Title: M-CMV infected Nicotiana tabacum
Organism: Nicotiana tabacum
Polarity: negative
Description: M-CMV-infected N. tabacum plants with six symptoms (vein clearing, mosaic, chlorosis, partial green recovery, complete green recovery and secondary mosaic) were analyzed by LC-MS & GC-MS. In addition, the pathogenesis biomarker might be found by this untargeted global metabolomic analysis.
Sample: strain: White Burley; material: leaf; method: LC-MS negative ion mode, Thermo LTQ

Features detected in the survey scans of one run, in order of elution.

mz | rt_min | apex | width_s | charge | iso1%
688.9 | 6.17 | 7.6e2 | 6 | - | -
919.8 | 6.17 | 6.2e2 | 4 | - | -
873.1 | 6.17 | 4.1e3 | 6 | - | -
929.6 | 6.17 | 3.0e3 | 12 | - | -
693.2 | 6.17 | 2.0e3 | 6 | - | -
735.7 | 6.17 | 1.8e3 | 6 | - | -
474.6 | 6.17 | 1.6e3 | 6 | - | -
902.8 | 6.17 | 1.5e3 | 6 | - | -
906.2 | 6.17 | 1.5e3 | 4 | - | -
878.9 | 6.17 | 1.3e3 | 6 | - | -
945.0 | 6.17 | 1.2e3 | 4 | - | -
737.7 | 6.17 | 1.1e3 | 5 | - | -
528.7 | 6.17 | 1.1e3 | 6 | - | -
235.2 | 6.17 | 9.9e2 | 6 | - | -
590.8 | 6.17 | 8.9e2 | 10 | - | -
704.8 | 6.17 | 6.9e2 | 3 | - | -
805.1 | 6.18 | 2.7e3 | 4 | - | -
909.9 | 6.18 | 2.3e3 | 5 | - | -
609.4 | 6.18 | 1.8e3 | 9 | - | -
903.8 | 6.18 | 1.6e3 | 2 | - | -
578.6 | 6.18 | 6.6e2 | 7 | - | -
829.9 | 6.19 | 3.4e3 | 6 | - | -
669.5 | 6.19 | 2.4e3 | 8 | - | -
636.9 | 6.19 | 2.1e3 | 11 | - | -
780.6 | 6.19 | 1.6e3 | 8 | - | -
587.7 | 6.19 | 1.6e3 | 7 | - | -
708.7 | 6.19 | 1.4e3 | 6 | - | -
865.5 | 6.19 | 1.3e3 | 6 | - | -
550.8 | 6.19 | 9.7e2 | 5 | - | -
451.6 | 6.19 | 9.4e2 | 10 | - | -
401.0 | 6.20 | 4.7e3 | 13 | - | -
652.8 | 6.20 | 3.0e3 | 10 | - | -
535.6 | 6.20 | 1.6e3 | 11 | - | -
675.1 | 6.20 | 1.6e3 | 4 | - | -
553.5 | 6.20 | 1.4e3 | 14 | - | -
935.4 | 6.20 | 1.3e3 | 10 | 1 | 93
764.4 | 6.20 | 1.3e3 | 2 | - | -
724.7 | 6.20 | 1.2e3 | 8 | - | -
323.2 | 6.20 | 1.0e3 | 3 | - | -
621.5 | 6.20 | 6.4e2 | 6 | - | -
356.1 | 6.20 | 2.1e3 | 2 | - | -
566.8 | 6.20 | 1.3e3 | 4 | - | -
753.7 | 6.20 | 9.2e2 | 8 | - | -
916.5 | 6.20 | 9.1e2 | 5 | - | -
564.7 | 6.20 | 7.3e2 | 5 | - | -
399.0 | 6.21 | 5.3e3 | 3 | - | -
396.6 | 6.21 | 4.4e3 | 5 | - | -
355.1 | 6.21 | 3.9e3 | 6 | - | -
792.7 | 6.21 | 3.6e3 | 7 | - | -
381.4 | 6.21 | 3.3e3 | 3 | - | -
882.9 | 6.21 | 2.5e3 | 8 | - | -
371.3 | 6.21 | 2.4e3 | 4 | - | -
527.7 | 6.21 | 2.3e3 | 5 | - | -
888.4 | 6.21 | 1.8e3 | 3 | - | -
588.7 | 6.21 | 1.5e3 | 3 | - | -
866.5 | 6.21 | 1.5e3 | 11 | - | -
879.9 | 6.21 | 1.1e3 | 5 | - | -
649.7 | 6.21 | 9.6e2 | 5 | - | -
627.6 | 6.21 | 8.7e2 | 8 | - | -
945.9 | 6.21 | 7.4e2 | 3 | - | -
390.2 | 6.21 | 7.3e2 | 4 | - | -
551.6 | 6.21 | 7.2e2 | 4 | - | -
465.7 | 6.21 | 7.2e2 | 7 | - | -
711.5 | 6.22 | 5.2e3 | 2 | - | -
635.1 | 6.22 | 4.8e3 | 10 | 1 | 41
653.3 | 6.22 | 1.8e3 | 3 | - | -
687.7 | 6.22 | 1.1e3 | 4 | - | -
552.8 | 6.22 | 1.1e3 | 7 | - | -
693.7 | 6.22 | 1.0e3 | 4 | - | -
754.8 | 6.22 | 1.0e3 | 6 | - | -
501.6 | 6.22 | 8.8e2 | 3 | - | -
513.3 | 6.22 | 8.4e2 | 4 | - | -
809.6 | 6.22 | 7.3e2 | 6 | - | -
869.5 | 6.23 | 4.8e3 | 15 | - | -
929.2 | 6.23 | 3.2e3 | 6 | - | -
637.6 | 6.23 | 3.1e3 | 20 | - | -
778.7 | 6.23 | 2.3e3 | 4 | - | -
714.7 | 6.23 | 2.2e3 | 3 | - | -
896.2 | 6.23 | 1.9e3 | 6 | - | -
675.9 | 6.23 | 1.6e3 | 4 | - | -
843.4 | 6.23 | 1.1e3 | 5 | - | -
783.6 | 6.23 | 1.0e3 | 5 | - | -
907.7 | 6.23 | 9.4e2 | 4 | - | -
924.6 | 6.23 | 7.9e2 | 3 | - | -
971.6 | 6.23 | 7.9e2 | 5 | - | -
307.4 | 6.23 | 7.5e2 | 4 | - | -
841.0 | 6.23 | 6.7e2 | 5 | - | -
496.5 | 6.23 | 6.0e2 | 2 | - | -
930.1 | 6.24 | 4.2e3 | 7 | 1 | 47
779.6 | 6.24 | 3.7e3 | 7 | - | -
930.8 | 6.24 | 2.9e3 | 6 | - | -
111.2 | 6.24 | 2.2e3 | 6 | - | -
805.5 | 6.24 | 2.0e3 | 4 | - | -
944.0 | 6.24 | 1.9e3 | 11 | - | -
867.7 | 6.24 | 1.8e3 | 6 | - | -
744.7 | 6.24 | 1.7e3 | 5 | - | -
850.6 | 6.24 | 1.7e3 | 3 | - | -
685.6 | 6.24 | 9.7e2 | 5 | - | -
836.7 | 6.24 | 8.5e2 | 4 | - | -
352.6 | 6.25 | 1.2e3 | 2 | - | -
739.6 | 6.25 | 8.7e2 | 5 | - | -
965.5 | 6.25 | 6.6e2 | 3 | - | -
933.0 | 6.25 | 6.3e2 | 2 | - | -
952.2 | 6.25 | 1.6e3 | 3 | 1 | 80
103.0 | 6.26 | 4.0e3 | 36 | - | -
830.4 | 6.26 | 2.7e3 | 3 | - | -
813.7 | 6.26 | 2.1e3 | 3 | 1 | 46
804.3 | 6.26 | 1.8e3 | 3 | - | -
928.8 | 6.26 | 9.8e2 | 6 | - | -
967.7 | 6.26 | 8.5e2 | 3 | 1 | 51
228.3 | 6.26 | 7.4e2 | 3 | - | -
144.2 | 6.27 | 2.8e3 | 24 | - | -
951.3 | 6.27 | 9.5e2 | 4 | - | -
989.2 | 6.27 | 6.4e2 | 5 | - | -
242.9 | 6.28 | 2.7e3 | 8 | - | -
104.1 | 6.28 | 2.7e3 | 22 | - | -
269.2 | 6.28 | 1.9e3 | 16 | - | -
175.1 | 6.28 | 1.6e3 | 13 | - | -
250.3 | 6.28 | 1.6e3 | 9 | - | -
212.1 | 6.28 | 9.6e2 | 25 | - | -
286.9 | 6.28 | 9.2e2 | 8 | - | -
228.8 | 6.28 | 3.7e3 | 7 | - | -
356.8 | 6.28 | 3.1e3 | 6 | - | -
221.1 | 6.28 | 9.3e2 | 5 | - | -
264.8 | 6.29 | 1.4e3 | 6 | - | -
321.3 | 6.30 | 6.5e2 | 3 | - | -
278.6 | 6.31 | 1.6e3 | 6 | - | -
370.8 | 6.31 | 1.2e3 | 5 | - | -
206.4 | 6.31 | 8.2e2 | 3 | - | -
203.0 | 6.31 | 6.9e2 | 8 | - | -
244.1 | 6.31 | 6.0e2 | 11 | - | -
400.3 | 6.32 | 1.7e3 | 7 | - | -
334.9 | 6.32 | 1.5e3 | 3 | - | -
191.1 | 6.32 | 1.0e3 | 28 | - | -
296.5 | 6.32 | 9.1e2 | 2 | - | -
433.1 | 6.32 | 8.5e2 | 3 | - | -
362.6 | 6.32 | 7.8e2 | 6 | - | -
506.9 | 6.32 | 7.5e2 | 5 | - | -
250.9 | 6.33 | 2.3e3 | 7 | - | -
440.6 | 6.33 | 1.3e3 | 3 | - | -
272.8 | 6.33 | 1.0e3 | 14 | - | -
286.4 | 6.33 | 9.2e2 | 4 | - | -
356.2 | 6.33 | 7.8e2 | 6 | - | -
364.7 | 6.33 | 5.8e2 | 4 | - | -
146.0 | 6.34 | 3.4e3 | 20 | - | -
117.0 | 6.34 | 3.1e3 | 31 | - | -
111.2 | 6.34 | 2.2e3 | 7 | - | -
220.3 | 6.34 | 7.5e2 | 13 | - | -
156.2 | 6.35 | 1.0e3 | 28 | - | -
228.2 | 6.35 | 9.8e2 | 8 | - | -
195.1 | 6.35 | 7.4e2 | 21 | - | -
316.6 | 6.35 | 7.4e2 | 8 | - | -
231.0 | 6.35 | 7.2e2 | 23 | - | -
336.8 | 6.35 | 6.1e2 | 4 | - | -
204.2 | 6.35 | 6.0e2 | 32 | - | -
118.1 | 6.36 | 1.3e3 | 24 | - | -
244.9 | 6.36 | 6.7e2 | 14 | - | -
172.1 | 6.37 | 1.1e3 | 28 | - | -
206.2 | 6.37 | 8.7e2 | 10 | - | -
128.1 | 6.38 | 1.0e3 | 22 | - | -
200.1 | 6.38 | 8.4e2 | 15 | - | -
272.3 | 6.38 | 7.5e2 | 3 | - | -
230.0 | 6.41 | 7.0e2 | 17 | - | -
267.0 | 6.41 | 7.0e2 | 16 | - | -
247.0 | 6.41 | 6.1e2 | 16 | - | -
372.2 | 6.42 | 7.0e2 | 3 | - | -
315.7 | 6.42 | 6.1e2 | 3 | - | -
264.2 | 6.43 | 9.0e2 | 10 | - | -
201.1 | 6.43 | 8.5e2 | 24 | - | -
316.9 | 6.43 | 8.3e2 | 4 | - | -
96.3 | 6.43 | 1.3e3 | 8 | - | -
198.1 | 6.43 | 1.0e3 | 24 | - | -
236.4 | 6.44 | 8.4e2 | 5 | - | -
209.1 | 6.45 | 8.3e2 | 26 | - | -
314.9 | 6.45 | 7.2e2 | 12 | - | -
280.4 | 6.46 | 7.3e2 | 10 | - | -
282.4 | 6.46 | 6.7e2 | 10 | - | -
400.3 | 6.47 | 6.9e2 | 5 | - | -
206.9 | 6.50 | 1.8e3 | 24 | - | -
251.0 | 6.50 | 8.2e2 | 15 | - | -
86.3 | 6.51 | 1.5e3 | 16 | - | -
192.9 | 6.51 | 1.2e3 | 32 | - | -
111.2 | 6.52 | 2.2e3 | 3 | - | -
96.2 | 6.52 | 1.2e3 | 10 | - | -
90.2 | 6.59 | 3.0e3 | 25 | - | -
236.7 | 6.61 | 1.1e3 | 17 | - | -
160.2 | 6.61 | 9.0e2 | 14 | - | -
178.3 | 6.64 | 1.2e3 | 17 | - | -
111.2 | 6.67 | 1.4e3 | 14 | - | -
222.2 | 6.68 | 7.0e2 | 8 | - | -
236.3 | 6.78 | 9.6e2 | 3 | - | -
88.2 | 6.82 | 2.6e3 | 44 | - | -
96.2 | 6.88 | 1.3e3 | 14 | - | -
86.4 | 6.90 | 1.3e3 | 15 | - | -
222.1 | 6.94 | 9.0e2 | 9 | - | -
160.2 | 6.97 | 7.8e2 | 8 | - | -
90.2 | 7.10 | 1.9e3 | 5 | - | -
178.3 | 7.14 | 1.5e3 | 3 | - | -
160.3 | 7.15 | 7.7e2 | 4 | - | -
222.2 | 7.30 | 8.3e2 | 3 | - | -
